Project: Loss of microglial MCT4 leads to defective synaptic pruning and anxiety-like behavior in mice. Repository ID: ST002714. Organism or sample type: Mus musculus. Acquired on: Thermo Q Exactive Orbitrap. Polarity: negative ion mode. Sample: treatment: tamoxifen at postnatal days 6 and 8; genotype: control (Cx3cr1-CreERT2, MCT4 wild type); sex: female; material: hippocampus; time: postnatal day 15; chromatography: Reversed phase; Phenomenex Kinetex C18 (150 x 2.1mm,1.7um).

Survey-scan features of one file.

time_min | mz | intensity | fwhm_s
4.21 | 84.989 | 2.1e5 | 16
4.21 | 99.005 | 1.9e5 | 10
4.21 | 109.039 | 1.6e5 | 11
4.22 | 162.892 | 4.8e5 | 4
4.22 | 134.972 | 1.5e5 | 12
4.23 | 94.979 | 1.6e6 | 3
4.23 | 83.023 | 6.0e5 | 7
4.28 | 94.979 | 1.5e6 | 3
4.28 | 155.000 | 5.1e5 | 6
4.29 | 116.927 | 1.3e6 | 6
4.29 | 83.023 | 6.5e5 | 4
4.31 | 162.892 | 4.9e5 | 13
4.31 | 159.893 | 3.2e5 | 18
4.31 | 158.892 | 1.8e5 | 35
4.34 | 116.927 | 1.2e6 | 7
4.39 | 155.000 | 4.6e5 | 8
4.41 | 83.023 | 6.2e5 | 6
4.41 | 115.050 | 1.1e5 | 25
4.45 | 83.023 | 6.3e5 | 11
4.47 | 94.979 | 1.9e6 | 6
4.47 | 116.927 | 1.1e6 | 5
4.47 | 155.000 | 4.6e5 | 4
4.50 | 98.023 | 1.1e5 | 6
4.51 | 140.985 | 1.8e5 | 2
4.54 | 116.927 | 1.1e6 | 6
4.57 | 112.984 | 2.0e5 | 11
4.57 | 140.985 | 1.7e5 | 27
4.58 | 155.000 | 4.3e5 | 6
4.59 | 117.927 | 1.5e5 | 7
4.64 | 83.023 | 5.9e5 | 9
4.81 | 83.024 | 6.1e5 | 3
4.81 | 127.000 | 2.3e5 | 14
4.81 | 115.050 | 1.1e5 | 16
4.86 | 68.013 | 1.5e5 | 4
4.89 | 160.891 | 1.1e5 | 3
4.96 | 98.023 | 1.1e5 | 4
4.96 | 83.023 | 6.1e5 | 2
4.98 | 94.979 | 1.8e6 | 3
4.98 | 112.984 | 2.0e5 | 3
